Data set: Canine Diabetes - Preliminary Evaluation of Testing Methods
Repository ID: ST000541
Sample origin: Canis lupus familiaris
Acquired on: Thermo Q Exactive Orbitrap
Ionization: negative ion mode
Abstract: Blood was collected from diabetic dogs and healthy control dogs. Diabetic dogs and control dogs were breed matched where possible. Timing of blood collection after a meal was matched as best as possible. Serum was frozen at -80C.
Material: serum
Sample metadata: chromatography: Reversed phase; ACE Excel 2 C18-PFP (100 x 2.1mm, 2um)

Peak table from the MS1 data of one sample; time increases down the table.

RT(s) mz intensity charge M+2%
50 178.8841 2.0e5 - -
50 286.9552 1.0e5 - -
50 292.0110 8.6e4 - -
50 326.9629 8.4e4 - -
50 296.9838 7.5e4 - -
50 290.9668 7.5e4 - -
50 215.0149 7.2e4 - -
50 387.0780 7.1e4 - -
51 100.0401 4.6e5 - -
51 369.0672 2.9e5 - -
51 304.9817 1.4e5 - -
51 248.0213 1.2e5 - -
51 334.9563 8.7e4 - -
51 239.9892 8.6e4 - -
51 136.9323 7.9e4 - -
51 203.0673 7.9e4 - -
51 252.9068 7.6e4 - -
51 185.0102 7.1e4 - -
51 239.0409 7.1e4 - -
51 211.0281 3.9e5 - -
51 239.0771 1.3e5 - -
51 329.0725 1.1e5 - -
51 88.8991 1.0e5 - -
51 87.0032 9.4e4 - -
51 114.0560 8.4e4 - -
51 261.0422 1.4e5 - -
51 296.0982 8.7e4 - -
51 312.9425 3.4e5 1 -
51 145.0077 1.9e5 - -
51 181.0715 9.2e4 - -
51 171.0425 9.2e4 - -
51 204.0986 7.9e4 - -
51 249.9572 6.8e4 - -
52 132.0125 1.2e5 - -
52 132.9673 1.0e5 - -
52 271.0086 9.9e4 - -
52 255.0347 9.4e4 - -
52 142.9959 9.0e4 - -
52 245.0057 8.2e4 - -
52 323.0730 4.4e5 1 -
52 233.0777 4.4e5 1 -
52 317.0390 1.3e5 - -
52 285.0135 7.5e4 - -
52 387.1143 3.0e5 1 -
52 377.0853 2.8e5 1 35
52 233.0253 1.5e5 - -
52 243.0536 9.8e4 - -
52 341.1082 7.8e4 - -
52 401.0932 7.5e4 - -
52 431.1041 2.9e5 1 -
52 194.9968 1.9e5 - -
52 159.0774 1.2e5 - -
52 111.0198 1.1e5 - -
52 287.0520 3.3e5 1 -
52 418.9028 1.0e5 - -
52 159.0410 9.5e4 - -
52 173.0023 8.7e4 - -
53 276.0659 2.0e5 1 -
53 222.9356 1.0e5 - -
53 221.9409 9.8e4 - -
53 216.9918 1.1e5 - -
53 133.9916 1.0e5 - -
53 177.0040 9.5e4 - -
54 166.0388 5.0e5 - -
54 160.0615 3.9e5 1 -
54 188.0209 3.9e5 - -
54 133.0810 3.4e5 - -
54 149.0025 2.0e5 - -
54 168.0359 1.7e5 - -
54 134.0282 1.7e5 - -
54 181.0617 1.2e5 - -
54 364.0995 1.2e5 - -
54 91.0586 9.4e4 - -
54 297.1079 8.8e4 - -
54 310.0530 8.5e4 - -
54 197.9995 7.9e4 - -
54 198.0496 6.1e5 1 -
54 150.0230 2.4e5 - -
54 190.0179 1.4e5 - -
54 260.0199 1.2e5 - -
54 186.9554 1.1e5 - -
54 220.0573 1.0e5 - -
54 261.1316 9.1e4 - -
54 283.1136 8.7e4 - -
54 296.0861 7.6e4 - -
54 242.0393 1.9e5 - -
55 141.0670 1.2e5 - -
55 243.0275 9.6e4 - -
55 194.9275 7.3e4 - -
55 152.9784 1.3e5 - -
55 290.0878 1.2e5 1 -
55 285.0137 1.1e5 - -
55 232.9745 1.1e5 - -
55 132.9951 9.2e4 - -
55 380.0832 9.1e4 - -
55 145.0981 7.2e4 - -
55 181.0177 6.9e4 - -
55 188.1040 4.7e5 1 -
55 291.0581 2.6e5 1 -
55 114.0309 1.2e5 - -
55 130.9986 1.0e5 - -
55 158.0336 9.6e4 - -
55 245.0429 9.5e4 - -
56 132.0302 5.3e5 1 -
56 138.0561 3.1e5 1 -
56 112.0516 2.1e5 - -
56 84.9903 1.5e5 - -
56 148.0288 1.1e5 - -
56 291.1673 8.3e4 - -
56 318.1417 1.3e5 - -
56 307.0895 1.0e5 - -
56 170.9912 8.0e4 - -
56 452.0662 6.8e4 - -
56 343.1507 7.6e4 - -
56 264.1087 3.1e5 1 -
56 357.1795 9.7e4 - -
56 264.0619 8.6e4 - -
56 179.0131 7.8e4 - -
57 208.9857 5.6e5 1 33
57 258.0645 4.4e5 1 7
57 501.1940 4.0e5 1 -
57 274.0908 2.0e5 1 -
57 348.0595 2.0e5 1 -
57 368.0834 1.4e5 1 -
57 83.0133 1.1e5 - -
57 175.0247 8.5e4 - -
57 336.0613 7.2e4 - -
57 142.9986 2.5e5 - -
57 293.0515 1.4e5 1 -
57 263.0042 1.3e5 - -
57 367.2083 8.9e4 1 -
57 99.0086 2.4e5 - -
57 362.0703 2.1e5 1 -
57 327.1230 1.9e5 - -
57 417.1180 1.4e5 1 -
57 280.1400 1.4e5 1 -
57 111.0087 1.0e5 - -
57 468.0309 8.4e4 - -
57 318.0804 7.5e4 - -
57 368.1190 7.4e4 - -
57 311.0620 1.8e5 1 -
57 219.0144 1.2e5 - -
57 247.0630 1.0e5 - -
57 234.0052 9.1e4 - -
57 217.0461 7.2e4 - -
57 155.0462 5.6e5 1 -
57 277.9950 1.6e5 - -
57 334.1982 1.4e5 1 -
57 161.0090 1.1e5 - -
57 125.0357 9.3e4 - -
57 79.9565 8.9e4 - -
57 211.0666 6.8e4 - -
58 194.0491 4.0e5 1 -
58 151.0071 1.4e5 - -
58 231.0517 1.1e5 - -
58 155.8742 9.4e4 - -
58 88.8991 7.7e4 - -
58 102.0195 3.1e5 1 -
58 241.0805 2.7e5 1 -
58 253.0343 1.9e5 - -
58 285.0704 1.2e5 - -
58 384.0830 7.5e4 - -
59 307.0532 3.3e5 - -
59 98.9488 1.5e5 - -
59 278.0626 1.0e5 - -
59 263.0634 7.6e4 - -
59 188.0021 1.5e5 - -
59 188.0676 1.3e5 - -
59 276.0405 8.2e4 - -
59 100.9458 7.2e4 - -
59 196.0284 5.9e5 1 5
59 220.8141 2.5e5 - -
59 89.0098 1.8e5 - -
59 124.0074 4.4e5 - -
59 241.8234 3.8e5 - -
59 243.8202 2.4e5 - -
59 280.1036 2.2e5 1 -
59 100.9878 1.3e5 - -
59 370.0988 8.9e4 - -
59 231.0121 8.8e4 - -
59 187.0225 1.4e5 - -
60 169.9529 8.7e4 - -
60 176.9936 7.7e4 - -
60 287.8360 5.7e5 1 17
60 88.9652 1.9e5 - -
60 229.8607 1.4e5 - -
60 222.8111 9.2e4 - -
60 187.9339 8.1e4 - -
60 206.8545 2.7e5 - -
60 178.8807 2.0e5 - -
60 115.0149 2.0e5 - -
60 208.8516 1.0e5 - -
61 201.1356 5.5e5 1 -
61 201.0264 2.6e5 1 -
61 218.8171 2.5e5 - -
61 158.0206 2.2e5 - -
61 291.0218 2.1e5 1 -
61 204.9796 1.3e5 - -
61 135.9710 1.2e5 - -
61 318.9919 7.0e4 - -
61 157.0618 1.3e5 - -
61 180.8787 1.2e5 - -
61 169.9045 8.6e4 - -
61 118.0509 7.7e4 - -
61 256.9907 3.3e5 1 13
61 213.0992 1.3e5 - -
61 188.0927 9.4e4 - -
61 190.0721 2.2e5 1 -
61 164.9473 1.6e5 - -
61 89.0753 1.0e5 - -
61 88.8989 9.9e4 - -
62 239.0771 3.0e5 1 -
62 100.9878 1.2e5 - -
62 199.0109 8.3e4 - -
62 229.0481 8.1e4 - -
62 156.9754 5.9e5 - -
62 188.9129 1.7e5 - -
63 126.0197 3.9e5 - -
63 146.9386 1.7e5 - -
63 234.0257 1.2e5 - -
63 190.9284 2.5e5 - -
63 244.9914 2.1e5 - -
63 202.9413 1.8e5 - -
63 187.1087 1.2e5 - -
63 256.0074 7.2e4 - -
63 298.9168 1.9e5 - -
63 198.9363 1.4e5 - -
63 264.9653 1.4e5 - -
63 201.0015 8.8e4 - -
63 115.0036 3.8e5 1 -
63 178.0543 1.2e5 - -
64 100.9878 1.1e5 - -
64 163.0248 5.7e5 1 -
64 236.9685 5.8e5 - -
64 222.0077 4.3e5 1 5
64 197.8079 3.1e5 - -
64 125.9907 1.8e5 - -
64 152.9958 1.1e5 - -
64 293.0811 1.1e5 - -
65 195.8109 2.5e5 - -
65 79.9564 2.0e5 - -
65 164.9837 1.6e5 - -
65 342.9281 9.7e4 - -
65 196.0727 4.2e5 1 -
65 272.9718 1.7e5 - -
65 139.0512 1.5e5 - -
65 199.8050 1.5e5 - -
65 182.9499 1.7e5 - -
65 254.9495 1.3e5 - -
65 100.9878 1.1e5 - -
65 192.9787 2.8e5 - -
65 244.9403 1.5e5 - -
65 299.0554 1.5e5 - -
65 225.0439 1.4e5 - -
65 263.0518 9.8e4 - -
66 191.0197 4.4e5 1 -
66 218.9458 3.7e5 - -
66 175.0246 2.6e5 1 -
66 148.9546 2.4e5 - -
66 246.0294 2.3e5 - -
66 131.0349 2.2e5 1 -
66 146.9612 2.2e5 - -
66 210.9721 9.0e4 - -
66 222.9586 8.6e4 - -
66 97.0039 8.3e4 - -
66 247.0932 7.8e4 - -
66 215.0153 7.4e4 - -
66 185.8452 5.0e5 - -
66 168.9812 4.1e5 - -
66 262.0017 2.8e5 1 -
66 208.8515 1.0e5 - -
66 151.0071 8.1e4 - -
67 160.0615 1.7e5 - -
67 184.0590 7.6e4 - -
67 132.9950 1.7e5 - -
67 96.0087 7.6e4 - -
67 180.9733 2.0e5 - -
67 88.9654 1.8e5 - -
67 242.9434 1.5e5 - -
67 187.8421 1.0e5 - -
67 270.0096 7.2e4 - -
67 141.0669 6.8e4 - -
67 250.9863 9.9e4 - -
67 240.9277 9.3e4 - -
67 193.0174 8.1e4 - -
67 193.9503 7.7e4 - -
67 233.0276 6.9e4 - -
68 222.9466 7.0e4 - -
68 187.0223 2.5e5 1 -
68 231.0121 1.7e5 - -
68 248.9926 1.2e5 - -
68 114.0561 1.1e5 - -
68 194.9274 1.0e5 - -
68 176.9935 9.9e4 - -
68 248.9602 9.4e4 - -
68 145.0618 2.7e5 1 -
69 172.9405 1.9e5 - -
69 226.9179 7.9e4 - -
69 159.0046 6.9e4 - -
69 262.9356 3.2e5 - -
69 89.0101 1.8e5 - -
69 203.0672 2.0e5 1 -
70 418.9029 1.3e5 - -
70 169.0617 4.7e5 1 -
70 298.9166 2.0e5 1 -
70 217.0526 7.8e4 - -
70 237.0050 9.9e4 - -
70 235.0390 5.0e5 1 -
70 236.0597 2.0e5 - -
70 111.0198 1.9e5 - -
70 323.0284 1.8e5 - -
70 178.0178 1.2e5 - -
70 202.0050 9.6e4 - -
70 155.8743 8.3e4 - -
70 129.0168 5.7e5 - -
70 155.0098 3.9e5 - -
70 173.0929 1.4e5 - -
70 178.9202 1.1e5 - -
70 202.9777 1.1e5 - -
70 174.0884 8.5e4 - -
70 160.0249 7.2e4 - -
70 103.0036 4.1e5 - -
70 228.0488 1.1e5 - -
70 278.1244 9.8e4 - -
70 74.0241 9.0e4 - -
70 92.0251 7.9e4 - -
71 92.0066 2.2e5 - -
71 161.0090 2.0e5 - -
71 192.0336 1.9e5 - -
71 264.0118 1.4e5 - -
71 158.0457 1.1e5 - -
71 306.9617 2.1e5 - -
71 115.0400 1.7e5 - -
71 91.0305 1.1e5 - -
71 251.0772 1.1e5 - -
71 203.0140 3.9e5 - -
71 130.0146 1.9e5 - -
71 334.9203 8.9e4 - -
71 224.9992 1.3e5 - -
71 197.8077 1.1e5 - -
71 210.9503 8.2e4 - -
72 270.9438 1.4e5 - -
72 217.0120 9.8e4 - -
72 103.0146 1.5e5 - -
72 268.9777 1.2e5 - -
72 307.0345 5.4e5 - -
72 232.9389 2.8e5 - -
72 169.0177 9.5e4 - -
72 306.9982 3.3e5 - -
72 126.9979 1.6e5 - -
72 313.0040 1.3e5 - -
72 208.9830 1.1e5 - -
72 208.9736 5.3e5 - -
72 220.9759 1.5e5 - -
73 202.0414 4.7e5 - -
73 264.9656 4.0e5 - -
73 193.0350 3.5e5 - -
73 178.9939 3.1e5 - -
73 115.0035 2.4e5 - -
73 173.0929 2.0e5 - -
73 375.0220 1.3e5 - -
73 258.0957 1.3e5 - -
73 163.0248 1.2e5 - -
73 172.0614 1.2e5 - -
73 231.9670 1.0e5 - -
73 172.9764 1.0e5 - -
73 244.9911 5.0e5 - -
73 221.0776 4.8e5 - -
73 232.9749 4.5e5 - -
73 125.0010 4.3e5 - -
73 203.1036 2.4e5 - -
73 245.0276 1.8e5 - -
73 278.9805 1.8e5 - -
73 263.0705 1.7e5 - -
73 313.0515 7.4e4 - -
73 188.9490 3.4e5 - -
73 105.0187 2.6e5 - -
73 128.0353 2.6e5 - -
73 253.0937 2.2e5 - -
73 144.0302 2.0e5 - -
73 350.9516 1.2e5 - -
73 159.0296 7.4e4 - -
73 188.0201 7.4e4 - -
73 88.0403 4.8e5 - -
73 254.0337 2.8e5 - -
73 115.0206 2.6e5 - -
73 269.0253 2.1e5 - -
73 330.9957 1.8e5 - -
73 243.0596 1.6e5 - -
73 231.0314 1.5e5 - -
73 84.0086 1.2e5 - -
73 93.0074 1.0e5 - -
73 262.9719 4.9e5 - -
73 278.1243 3.7e5 - -
73 217.0827 3.6e5 - -
73 119.0349 2.8e5 - -
73 221.0121 2.8e5 - -
73 269.0877 2.2e5 - -
73 210.0880 2.0e5 - -
73 203.0425 1.1e5 - -
